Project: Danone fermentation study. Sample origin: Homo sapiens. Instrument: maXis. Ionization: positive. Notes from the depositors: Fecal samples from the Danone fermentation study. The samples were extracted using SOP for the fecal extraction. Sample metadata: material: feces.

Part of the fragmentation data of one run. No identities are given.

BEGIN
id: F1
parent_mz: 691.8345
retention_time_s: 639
    m/z (Th)    INTENSITY
      99.079           19
     115.071           28
     117.090           47
     137.111           27
     166.130           45
     186.125           25
     195.144           23
     195.806           43
     215.153           52
     216.932           19
     233.174           35
     240.845           24
     317.906           24
     331.238           22
     447.298           46
     505.334           41
     621.423           24
     622.419           35
     679.460           24
     688.455           26
     689.445          100
     689.507           26
END

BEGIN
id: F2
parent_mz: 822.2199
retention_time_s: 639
    m/z (Th)    INTENSITY
      87.045           13
     101.076            8
     117.088            9
     166.104           10
     200.132           10
     329.345            8
     337.104           12
     457.280            9
     532.843            8
     706.489           10
     707.498           10
     787.068            8
     802.891           13
     803.227           24
     806.537           15
     806.900           11
     818.585           14
     818.922            8
     819.900           41
     820.242           24
     820.562           49
     822.219          100
END

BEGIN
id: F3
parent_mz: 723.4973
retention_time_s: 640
    m/z (Th)    INTENSITY
      87.045           13
     117.091           12
     145.084            8
     200.128           10
     203.132            9
     283.266           17
     337.104           16
     343.894            8
     505.343            8
     678.971            8
     685.438          100
     686.440           56
     687.433            9
     706.144           32
     706.485           27
     719.491            8
     719.999           16
     720.494           15
     720.637           10
     720.994           10
     721.506           31
     721.863           14
END

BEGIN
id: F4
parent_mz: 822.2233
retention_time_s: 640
    m/z (Th)    INTENSITY
      87.045           19
     145.089           11
     184.891            7
     313.207            7
     337.101           14
     417.241            8
     435.292            7
     678.460            8
     706.156           13
     706.473            9
     772.861            8
     787.052            9
     801.052            8
     803.215           20
     803.557           14
     803.887           10
     810.743           10
     818.576            8
     819.907           30
     820.237           35
     820.567           39
     822.220          100
END

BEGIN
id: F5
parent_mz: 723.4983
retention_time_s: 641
    m/z (Th)    INTENSITY
      87.044            8
     215.145            9
     243.165            9
     313.195            9
     337.104            8
     359.208            9
     447.294           11
     663.433            8
     685.438          100
     686.436           53
     704.970            8
     706.155           18
     706.490           26
     706.822           11
     719.990           10
     720.474           16
     721.010            9
     721.511           37
     721.597           13
     721.854           13
     723.499           69
END

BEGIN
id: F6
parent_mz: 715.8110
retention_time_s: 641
    m/z (Th)    INTENSITY
      87.046            8
     115.072           10
     157.130            8
     175.130            8
     186.121            9
     200.121           12
     337.105           14
     338.109            8
     403.248           14
     452.295           13
     481.306            9
     679.453           10
     711.831            8
     712.153           20
     712.479           33
     712.556           15
     712.803           16
     713.481           24
     713.743           11
     713.828            8
     714.156           15
     715.815          100
END

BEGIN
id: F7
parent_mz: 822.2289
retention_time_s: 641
    m/z (Th)    INTENSITY
      87.046           24
     215.140           10
     258.164           11
     287.188           11
     328.757           10
     385.227           11
     429.281           12
     649.408           20
     706.156           17
     706.477           12
     706.825           12
     786.548           12
     803.905           10
     805.899           11
     818.932           12
     819.505           12
     819.557           11
     819.885           26
     819.924           22
     820.236           28
     820.557           43
     822.231          100
END

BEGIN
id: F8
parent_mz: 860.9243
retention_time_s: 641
    m/z (Th)    INTENSITY
      87.043            6
     115.075            9
     186.121            6
     305.879            9
     389.252            8
     496.335            7
     679.446            7
     706.490           10
     729.005            8
     795.547           10
     802.901            9
     803.229            6
     853.585            7
     855.601            7
     857.572            7
     857.655           18
     858.066            6
     858.592           12
     858.666           10
     859.238            8
     859.286           14
     860.927          100
END

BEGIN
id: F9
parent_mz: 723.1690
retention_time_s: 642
    m/z (Th)    INTENSITY
      87.044           21
     115.075            9
     117.089           10
     175.130           11
     200.123           14
     203.134           13
     247.152           12
     247.831            9
     305.873           20
     325.221            9
     389.275           12
     685.434          100
     686.439           30
     706.151           28
     706.482            9
     719.501           16
     720.434           11
     720.480           15
     720.623           13
     721.511           48
     721.600           12
     723.168           33
END

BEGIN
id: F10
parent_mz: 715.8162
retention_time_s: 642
    m/z (Th)    INTENSITY
      87.043           18
      99.081           12
     175.131           18
     247.155            9
     295.848            9
     296.187           11
     305.881           16
     337.105           12
     385.736           13
     403.243           11
     429.284           12
     438.289           11
     447.290           20
     503.318            9
     554.875           11
     617.919           10
     712.480           13
     713.483           23
     713.827           16
     713.977           10
     714.175           16
     715.813          100
END

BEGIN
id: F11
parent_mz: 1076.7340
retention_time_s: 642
    m/z (Th)    INTENSITY
      81.032            5
      87.042            9
     359.207            5
     706.479            9
     738.994            5
     861.265           10
    1006.554            5
    1040.256            7
    1047.216            6
    1047.749           13
    1048.227           20
    1048.728           17
    1049.231           13
    1053.207            8
    1053.708            7
    1073.246           23
    1073.672            9
    1073.749           26
    1074.245           23
    1074.753           11
    1075.137            5
    1076.740          100
END

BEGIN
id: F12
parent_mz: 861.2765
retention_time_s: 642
    m/z (Th)    INTENSITY
     115.078            4
     186.128            5
     226.952            4
     313.196            4
     389.251            4
     409.261            6
     438.796            5
     487.323            6
     496.332            7
     525.341            8
     641.441            5
     795.543            7
     803.212            4
     803.554            5
     837.575            4
     854.580            5
     857.557            5
     857.627            5
     858.637            8
     859.294            9
     859.607           21
     861.266          100
END

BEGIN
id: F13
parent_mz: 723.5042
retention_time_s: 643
    m/z (Th)    INTENSITY
      81.030           14
      87.044           47
     117.091           18
     186.123           16
     200.122           14
     203.130           10
     244.162           10
     305.878           10
     545.367           10
     679.454            9
     685.439          100
     686.436           35
     704.975           11
     706.150           33
     706.487           25
     719.494           13
     719.819            9
     720.001           14
     720.609           10
     721.455           11
     721.520           34
     723.506           74
END

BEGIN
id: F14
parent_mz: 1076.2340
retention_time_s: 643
    m/z (Th)    INTENSITY
      87.046            6
     117.091            3
     203.125            3
     337.099            4
     371.239            4
     445.139            3
     646.935            3
     706.498            4
     909.585            3
    1047.742           14
    1048.243            7
    1048.732            6
    1049.244            4
    1052.703            5
    1053.735            6
    1072.792            7
    1073.183            3
    1073.251            8
    1073.658            3
    1073.747           18
    1074.250           17
    1076.235          100
END

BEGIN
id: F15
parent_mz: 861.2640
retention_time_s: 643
    m/z (Th)    INTENSITY
      87.044            6
      99.083            5
     115.075            6
     186.126            4
     215.146            5
     267.183            5
     442.307            4
     505.335            7
     563.375            6
     583.897            5
     612.894            5
     621.403            4
     679.457            8
     706.482            5
     737.507            5
     857.544            5
     857.654            7
     858.609            7
     859.291           17
     859.567            4
     859.620           13
     861.261          100
END

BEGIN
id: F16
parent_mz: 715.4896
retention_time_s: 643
    m/z (Th)    INTENSITY
      99.080            9
     101.096            9
     117.091           12
     157.104            7
     159.114            7
     175.135           15
     177.119            8
     258.163            8
     337.105           16
     379.249           10
     447.292            8
     711.309            9
     711.449           12
     711.811           15
     712.140           17
     712.464           11
     712.819            9
     713.593            8
     713.628            8
     713.834           16
     713.975           12
     715.484          100
END

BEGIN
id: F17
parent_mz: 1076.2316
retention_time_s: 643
    m/z (Th)    INTENSITY
      87.044           12
     145.084            3
     203.130            7
     725.824            3
     737.509            3
     853.603            2
     854.599            4
     924.518            2
     967.630            2
    1047.743            8
    1048.223            8
    1048.744            4
    1052.730            4
    1053.221            6
    1053.724            4
    1054.726            3
    1068.673            3
    1073.245           10
    1073.568            3
    1073.744           15
    1074.259           11
    1076.231          100
END

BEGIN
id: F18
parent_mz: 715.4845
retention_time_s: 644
    m/z (Th)    INTENSITY
     101.096           26
     117.090           10
     175.142           10
     228.818            9
     337.112           22
     345.234           10
     431.282           12
     458.310            9
     467.318           11
     496.318           10
     525.354           11
     583.508           11
     647.558           13
     704.654           11
     711.815           33
     712.143           50
     712.478           31
     712.814           23
     713.373           11
     713.478           10
     713.817           17
     715.476          100
END

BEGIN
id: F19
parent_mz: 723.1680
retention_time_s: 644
    m/z (Th)    INTENSITY
      81.032           15
      87.044           61
     117.091           23
     175.137           15
     248.166           16
     273.193           14
     283.262           13
     316.708           16
     325.220           16
     402.952           13
     409.271           26
     505.332           13
     603.410           15
     679.469           14
     685.440          100
     686.436           36
     719.475           13
     720.007           22
     720.500           33
     721.002           18
     721.486           22
     723.172           66
END

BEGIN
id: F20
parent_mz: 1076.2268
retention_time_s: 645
    m/z (Th)    INTENSITY
      87.043            7
     117.093            4
     186.129            3
     226.950            4
     341.194            3
     447.300            3
     619.410            2
     952.328            2
    1047.724            4
    1048.245            7
    1048.459            2
    1048.751            3
    1052.726            5
    1052.766            3
    1053.222            7
    1054.198            3
    1072.209            3
    1073.247           20
    1073.750           20
    1074.093            4
    1074.250           15
    1076.236          100
END

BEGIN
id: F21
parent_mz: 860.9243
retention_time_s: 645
    m/z (Th)    INTENSITY
      87.073            6
      99.080           11
     115.077            6
     117.091            8
     175.136            5
     200.172            5
     207.138            5
     215.150            5
     258.164            6
     287.705            7
     438.789            6
     496.340            6
     583.381            7
     621.424            5
     737.514            5
     854.590            6
     857.673            8
     858.594            5
     858.635            7
     858.690            5
     859.268           12
     860.933          100
END

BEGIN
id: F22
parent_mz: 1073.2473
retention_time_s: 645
    m/z (Th)    INTENSITY
      87.043           67
     115.076           15
     168.067           11
     203.130           20
     261.169           12
     319.212           12
     447.305           12
     487.334           16
     706.314           11
     737.495           12
     747.476           11
     864.904           11
    1024.182           13
    1048.227           13
    1052.717           13
    1053.176           12
    1053.219           21
    1053.766           13
    1069.719           12
    1070.231           12
    1070.733           18
    1073.256          100
END

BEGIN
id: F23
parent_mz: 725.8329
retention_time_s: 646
    m/z (Th)    INTENSITY
      81.031            2
      87.043            5
      99.080            3
     101.096            3
     117.092            3
     200.124            3
     244.170            2
     257.164            2
     467.310            3
     496.330            2
     525.357            3
     685.435           19
     686.438            8
     706.149            8
     706.488            6
     706.823            5
     722.531            2
     723.163           10
     723.499           21
     723.836            9
     724.182            9
     725.833          100
END

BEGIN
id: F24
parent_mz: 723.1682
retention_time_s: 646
    m/z (Th)    INTENSITY
      87.044           47
      99.079           17
     117.091           27
     186.126           16
     214.143           16
     305.869           17
     315.206           14
     380.245           16
     437.277           17
     438.289           16
     467.316           13
     496.330           16
     505.333           15
     525.358           14
     679.465           17
     685.440          100
     686.440           35
     719.493           23
     720.498           15
     720.559           13
     721.508           40
     723.162           66
END

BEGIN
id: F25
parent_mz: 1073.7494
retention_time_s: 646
    m/z (Th)    INTENSITY
      81.030           21
      87.043           21
     175.133           12
     200.120           12
     203.127           24
     319.208           17
     331.230           11
     679.470           20
     706.851           16
     795.558           14
     880.577           12
     969.710           19
     970.669           14
     990.693           12
    1046.716           12
    1052.744           13
    1053.225           15
    1053.713           22
    1070.783           17
    1071.283           16
    1071.796           28
    1073.759          100
END

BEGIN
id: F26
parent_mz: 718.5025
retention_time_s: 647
    m/z (Th)    INTENSITY
      81.031           41
      87.043           96
     101.096           27
     117.090           38
     186.123           25
     200.120           25
     247.160           28
     247.833           22
     337.104           38
     408.273           20
     438.794           19
     467.309           19
     496.326           31
     505.331           18
     525.368           22
     554.372           26
     621.421           26
     679.452           29
     715.482           52
     715.819          100
     716.144           65
     716.814           21
END

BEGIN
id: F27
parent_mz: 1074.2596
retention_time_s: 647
    m/z (Th)    INTENSITY
      81.029           24
      87.044           82
     115.081           19
     159.137           20
     226.049           23
     293.211           18
     621.420           32
     737.494           26
     788.867           19
     795.549           35
     853.603           36
     922.212           19
     969.637           22
    1026.525           31
    1052.715           51
    1053.232           59
    1053.736           30
    1070.738           30
    1071.273           21
    1071.774           26
    1072.300           21
    1074.250          100
END

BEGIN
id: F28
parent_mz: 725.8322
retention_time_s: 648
    m/z (Th)    INTENSITY
      81.030            3
      87.043            5
      99.080            3
     117.090            6
     175.134            3
     229.143            2
     233.175            4
     247.829            3
     267.179            3
     305.871            2
     325.222            2
     621.418            3
     685.432           13
     686.440            6
     706.149            3
     706.473            3
     718.177            3
     723.160            8
     723.497            9
     723.840           10
     724.172            9
     725.832          100
END

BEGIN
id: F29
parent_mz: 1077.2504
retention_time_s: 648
    m/z (Th)    INTENSITY
      87.044            7
      99.077            2
     175.135            2
     177.117            3
     233.172            2
     389.256            2
     563.375            3
     621.406            3
     621.445            2
     707.473            3
     795.534            2
    1048.228            4
    1048.715            3
    1052.720            4
    1073.242            6
    1073.763           14
    1074.266           13
    1074.767           15
    1075.272            7
    1075.619            4
    1075.727           65
    1077.246          100
END

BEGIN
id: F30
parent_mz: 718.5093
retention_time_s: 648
    m/z (Th)    INTENSITY
      87.043           27
      99.079           19
     117.090           31
     175.135           19
     186.122           23
     228.818           23
     244.168           19
     283.268           18
     325.217           26
     389.253           24
     409.269           26
     447.293           32
     467.304           27
     505.333           21
     554.370           24
     563.362           19
     564.386           19
     679.457           29
     715.483           25
     715.816          100
     716.149           45
     716.484           21
END

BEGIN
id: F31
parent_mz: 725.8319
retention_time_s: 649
    m/z (Th)    INTENSITY
      87.043            4
      99.081            2
     117.091            4
     157.123            2
     175.134            2
     186.125            2
     233.173            2
     305.874            2
     438.289            2
     563.375            2
     621.422            2
     679.464            3
     685.436            9
     686.438            5
     706.147            2
     706.497            2
     718.161            2
     723.162            5
     723.494            6
     723.843            6
     724.183            9
     725.831          100
END

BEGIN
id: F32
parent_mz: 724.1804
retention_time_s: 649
    m/z (Th)    INTENSITY
      81.029           19
      87.043           33
     101.095           19
     117.089           28
     175.131           24
     186.124           26
     215.149           21
     233.178           20
     273.186           20
     363.912           20
     380.757           18
     467.307           21
     496.324           18
     525.350           17
     563.374           27
     621.422           17
     679.455           23
     685.439          100
     686.438           29
     718.507           22
     721.512           25
     724.177           96
END

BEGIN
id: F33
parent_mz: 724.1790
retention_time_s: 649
    m/z (Th)    INTENSITY
      87.042           43
      99.080           21
     117.090           30
     175.134           24
     186.125           29
     244.166           20
     267.179           17
     286.859           22
     305.873           32
     325.217           18
     409.266           23
     447.292           19
     496.327           18
     505.333           25
     525.354           19
     563.374           23
     679.457           19
     685.440           88
     686.436           30
     718.507           24
     721.503           34
     724.180          100
END

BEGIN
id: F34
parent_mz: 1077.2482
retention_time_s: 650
    m/z (Th)    INTENSITY
      87.045            2
      99.080            4
     175.137            2
     233.179            2
     371.244            2
     505.337            3
     563.372            2
     679.458            4
     795.537            2
     796.552            2
     912.617            2
     969.660            3
    1027.694            2
    1053.229            3
    1073.255            6
    1073.734            6
    1074.262           13
    1074.773           11
    1075.298            5
    1075.655            6
    1075.736           29
    1077.246          100
END

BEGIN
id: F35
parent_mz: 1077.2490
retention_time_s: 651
    m/z (Th)    INTENSITY
      87.043            2
      99.078            2
     233.174            3
     313.197            2
     563.379            4
     621.419            3
     622.423            2
     679.451            3
     737.503            2
     795.547            2
     853.579            3
     911.630            3
     912.627            2
     969.698            2
    1052.736            4
    1073.179            2
    1073.737            5
    1074.271            8
    1074.775           10
    1075.278            5
    1075.732           25
    1077.254          100
END

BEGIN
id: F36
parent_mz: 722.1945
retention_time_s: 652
    m/z (Th)    INTENSITY
      99.079           66
     101.095           52
     117.092           70
     175.133           56
     286.860           49
     305.876           76
     325.223           46
     380.246           56
     389.249           56
     409.267           43
     438.789           40
     447.293           65
     467.312           90
     496.333           86
     496.832           54
     505.336           42
     525.854           43
     563.375           45
     583.386           50
     621.418           57
     679.462           70
     685.432          100
END

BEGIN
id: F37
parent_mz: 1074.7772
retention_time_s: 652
    m/z (Th)    INTENSITY
      81.029           15
      87.042           36
      99.082           35
     117.090           19
     157.101           16
     447.296           21
     505.346           12
     563.383           13
     564.383           14
     621.420           19
     679.463           21
     737.500           21
     795.553           26
     851.558           13
     853.592           24
     854.585           12
     911.618           22
     912.657           19
     969.666           21
    1053.263           19
    1069.912           12
    1074.774          100
END

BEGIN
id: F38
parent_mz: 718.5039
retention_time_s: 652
    m/z (Th)    INTENSITY
      87.045           70
      99.081           49
     101.096           45
     117.091          100
     175.133           56
     186.122           51
     247.832           56
     267.178           69
     273.188           39
     305.881           38
     306.208           40
     380.247           52
     389.252           64
     409.267           55
     438.286           53
     438.793           45
     447.291           49
     496.333           50
     505.339           59
     621.419           51
     679.456           45
     715.815           45
END

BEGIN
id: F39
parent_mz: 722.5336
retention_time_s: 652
    m/z (Th)    INTENSITY
      87.044           68
     117.092           58
     175.133           52
     233.177           42
     247.829           47
     313.197           51
     325.217           59
     389.258           49
     409.271           86
     438.288           49
     438.790           48
     447.297          100
     467.312           74
     467.810           56
     496.332           60
     496.834           62
     505.333           84
     563.374           53
     612.417           45
     621.422           46
     679.453           70
     685.434           81
END

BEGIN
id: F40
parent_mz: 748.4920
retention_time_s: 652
    m/z (Th)    INTENSITY
     306.223            8
     337.104            6
     365.145           11
     465.348            6
     615.581            7
     676.569            7
     677.585            5
     721.148            6
     725.493           96
     725.768           10
     725.828          100
     726.164           69
     726.497           28
     726.851           11
     727.524            6
     736.337            5
     744.510           11
     744.821           19
     745.168           23
     745.598            7
     745.878            6
     746.163            6
END

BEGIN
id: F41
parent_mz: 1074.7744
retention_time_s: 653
    m/z (Th)    INTENSITY
      81.031           17
      87.044           21
     115.074           22
     117.092           44
     175.133           33
     273.171           19
     329.191           16
     505.327           27
     563.386           42
     621.409           34
     679.450           24
     680.468           24
     737.510           46
     795.544           43
     853.596           34
     911.625           43
     912.643           24
     970.683           27
    1027.711           22
    1039.713           16
    1052.732           17
    1074.772          100
END

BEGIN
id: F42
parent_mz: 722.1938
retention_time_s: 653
    m/z (Th)    INTENSITY
      87.044           56
      99.080           70
     117.090           55
     175.131           39
     247.834           41
     305.872           72
     331.214           40
     389.252           54
     409.266           56
     409.772           43
     438.287           40
     447.290           54
     467.313          100
     467.808           43
     505.343           64
     525.354           55
     525.853           56
     554.378           43
     563.378           50
     621.418           85
     679.461           81
     685.432           49
END

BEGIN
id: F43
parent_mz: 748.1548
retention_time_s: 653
    m/z (Th)    INTENSITY
     158.968            5
     226.949            4
     329.213            4
     337.107            5
     615.574            5
     718.515            4
     724.751            4
     725.500           58
     725.769            9
     725.833          100
     726.164           41
     726.500           32
     726.836           11
     733.138            5
     744.155           11
     744.497           14
     744.834           26
     745.178           18
     745.424            9
     745.496            5
     745.830            4
     746.514            6
END

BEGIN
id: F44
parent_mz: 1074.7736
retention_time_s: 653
    m/z (Th)    INTENSITY
      87.041            9
     175.136           14
     389.245            9
     476.845            9
     505.333           16
     563.370           13
     621.419           18
     679.455           14
     737.513           13
     795.549           25
     796.544           11
     853.594           20
     855.585            9
     911.620           10
     970.678           14
     994.659           10
    1030.129            9
    1052.738           11
    1072.302           20
    1072.795           14
    1073.244           11
    1074.776          100
END

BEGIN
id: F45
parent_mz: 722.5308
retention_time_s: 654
    m/z (Th)    INTENSITY
      99.079           43
     117.090           85
     175.134           43
     186.126           43
     233.177           63
     244.165           52
     267.182           49
     286.862           43
     389.253           77
     409.272           54
     438.289           66
     438.790           52
     447.296           79
     467.305           62
     496.331           79
     505.336           86
     525.352           48
     563.373           66
     583.895           42
     621.420           86
     679.459          100
     685.438           55
END

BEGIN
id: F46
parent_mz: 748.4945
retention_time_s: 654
    m/z (Th)    INTENSITY
     117.089           10
     384.774            9
     615.589           16
     679.471           12
     701.493            7
     708.369            7
     725.492           64
     725.734            7
     725.835          100
     726.164           70
     726.508           36
     726.840           39
     727.312            8
     737.509            6
     739.711            7
     744.495           32
     744.794            9
     744.840           30
     745.045            6
     745.175           29
     745.421            9
     745.517            9
END

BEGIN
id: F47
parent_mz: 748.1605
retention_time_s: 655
    m/z (Th)    INTENSITY
      76.074            4
     135.000            4
     365.136            6
     508.300            4
     673.505            4
     701.483            4
     702.474            4
     716.450            4
     725.160            6
     725.495           85
     725.722            4
     725.837          100
     726.169           80
     726.504           29
     726.837            8
     727.168            4
     744.158           23
     744.508           25
     744.840           27
     745.171           18
     745.518           18
     745.847            7
END

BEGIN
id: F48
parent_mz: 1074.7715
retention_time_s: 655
    m/z (Th)    INTENSITY
      99.082           19
     101.098           12
     117.091           13
     157.123           17
     175.131           25
     261.174           14
     429.277           12
     505.344           19
     563.379           21
     621.423           19
     661.437           12
     679.453           20
     737.498           24
     738.514           15
     796.550           16
     853.588           13
     911.626           27
     912.631           24
     969.667           20
    1027.718           16
    1071.786           25
    1074.771          100
END

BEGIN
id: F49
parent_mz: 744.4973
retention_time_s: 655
    m/z (Th)    INTENSITY
      81.030            7
      87.043           16
      99.077           10
     158.965            8
     233.179            8
     264.167            7
     373.250           12
     665.017            7
     678.573           13
     679.460            7
     725.390           11
     725.496           78
     725.834          100
     726.166           72
     726.498           17
     726.847           14
     741.172            9
     741.829            8
     741.983            8
     742.508           11
     742.855           36
     744.500           65
END

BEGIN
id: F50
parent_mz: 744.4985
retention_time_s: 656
    m/z (Th)    INTENSITY
      77.919            7
      87.044           20
     200.123            8
     295.861            8
     309.281            6
     311.232            7
     313.195            6
     337.103            6
     341.201            7
     345.223            7
     389.249            8
     616.590            7
     676.951            8
     725.498           84
     725.710            8
     725.830           88
     726.167           57
     726.499           53
     726.840           25
     742.509           32
     742.836           26
     744.499          100
END

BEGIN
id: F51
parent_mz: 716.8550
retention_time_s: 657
    m/z (Th)    INTENSITY
      81.030           41
      99.080           78
     117.091           96
     157.105           44
     175.134          100
     215.146           38
     228.816           42
     267.177           60
     273.187           53
     331.216           56
     389.252           59
     409.271           41
     429.279           36
     438.284           66
     447.291           82
     467.310          100
     496.326           75
     496.833           40
     505.334           42
     554.873           38
     621.418           56
     679.452           44
END

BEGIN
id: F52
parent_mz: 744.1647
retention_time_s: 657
    m/z (Th)    INTENSITY
      87.043           15
     117.089            7
     229.142            8
     261.165            5
     315.886            7
     337.102            6
     445.297            6
     455.763            6
     539.355            5
     615.573            5
     649.411            5
     700.715            6
     701.481            8
     725.167            7
     725.400            6
     725.494           61
     725.835          100
     726.174           38
     726.490            8
     741.543            6
     742.525           13
     744.164           77
END

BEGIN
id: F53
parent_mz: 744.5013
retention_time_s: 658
    m/z (Th)    INTENSITY
      87.042            4
     117.083            4
     145.084            5
     337.097            4
     344.908            4
     365.133            6
     385.263            4
     445.286            4
     505.338            4
     724.694            4
     725.500           50
     725.832           77
     726.065            5
     726.167           33
     726.501           16
     726.830            4
     727.382            5
     729.165            4
     741.524            6
     742.521           11
     742.841           12
     744.501          100
END

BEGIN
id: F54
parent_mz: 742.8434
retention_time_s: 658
    m/z (Th)    INTENSITY
      87.043           39
     200.125            9
     203.128           12
     226.949           13
     296.192            9
     301.854           11
     315.199           10
     337.098           14
     417.264            9
     487.327           11
     505.339           12
     560.713            9
     666.183           11
     725.503          100
     725.828           48
     726.154           21
     737.510           11
     739.022            9
     739.758           11
     740.835           17
     741.166            9
     742.849           51
END

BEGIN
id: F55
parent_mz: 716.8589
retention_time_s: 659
    m/z (Th)    INTENSITY
      99.081           37
     117.092           71
     175.135           51
     186.124           47
     247.831           43
     248.166           39
     302.206           60
     305.870           44
     325.224           49
     351.230           27
     380.245           49
     389.255           43
     438.288           27
     438.790           52
     447.293           76
     467.311          100
     496.331           45
     505.346           46
     525.340           39
     554.874           27
     563.383           29
     621.416           38
END

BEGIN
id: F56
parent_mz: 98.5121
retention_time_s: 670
    m/z (Th)    INTENSITY
      74.953            9
      77.998           18
      80.973           12
      82.995           10
      86.004            5
      87.005           86
      87.936            9
      88.007            8
      88.952           14
      90.949           11
      96.009          100
      96.109            9
      97.009           26
END

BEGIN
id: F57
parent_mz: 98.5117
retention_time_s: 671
    m/z (Th)    INTENSITY
      76.991            6
      77.998           14
      80.973           14
      87.003          100
      88.005           26
      90.947           10
      96.009           66
      97.011           14
END

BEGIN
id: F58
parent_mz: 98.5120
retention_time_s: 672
    m/z (Th)    INTENSITY
      77.997           14
      80.974            6
      82.995           14
      86.005            7
      87.003           95
      87.038            7
      90.945           20
      95.011            5
      96.009          100
      97.005           15
END

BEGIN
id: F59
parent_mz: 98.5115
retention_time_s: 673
    m/z (Th)    INTENSITY
      79.993            6
      80.972            4
      86.920            4
      87.004          100
      88.951            3
      90.949           12
      95.011            7
      96.009           96
      97.010           12
END

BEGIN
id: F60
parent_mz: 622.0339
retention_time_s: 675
    m/z (Th)    INTENSITY
     136.079            5
     246.923            5
     287.949            5
     346.750            5
     351.966            6
     413.979            5
     420.823            4
     452.088            4
     452.848            4
     465.020            5
     475.991            7
     477.996            6
     492.319            4
     512.232            6
     531.791            6
     540.002           12
     545.703            4
     558.205            5
     558.271            5
     581.583            5
     589.820            4
     622.031          100
END

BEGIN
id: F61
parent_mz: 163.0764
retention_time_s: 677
    m/z (Th)    INTENSITY
      95.051            4
     105.034           41
     106.035            6
     116.969            5
     117.981            2
     121.961            4
     131.973           10
     138.966            3
     139.984            3
     140.969            3
     141.962            3
     143.958            3
     148.977            5
     160.065            5
     160.975            3
     163.074          100
END

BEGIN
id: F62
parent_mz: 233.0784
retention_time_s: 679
    m/z (Th)    INTENSITY
     105.030           22
     118.923            6
     170.906            9
     178.902            5
     187.919            5
     188.007           10
     192.929            6
     193.107            5
     193.925            6
     195.012            9
     198.018            6
     201.930            8
     209.065           17
     209.946            8
     210.067            6
     210.941           11
     211.940           39
     215.025            8
     219.075            7
     220.891            6
     229.961            6
     233.081          100
END

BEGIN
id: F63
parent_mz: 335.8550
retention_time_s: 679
    m/z (Th)    INTENSITY
     105.034            8
     138.136            8
     142.989            8
     149.063           21
     150.985           12
     151.066           15
     167.055           12
     173.842            8
     179.001            9
     223.895           10
     232.864           12
     250.880           58
     285.022            8
     299.862           10
     311.824           16
     312.834           25
     314.876           10
     322.837           11
     328.859           13
     329.838            9
     330.849          100
     334.091           10
END
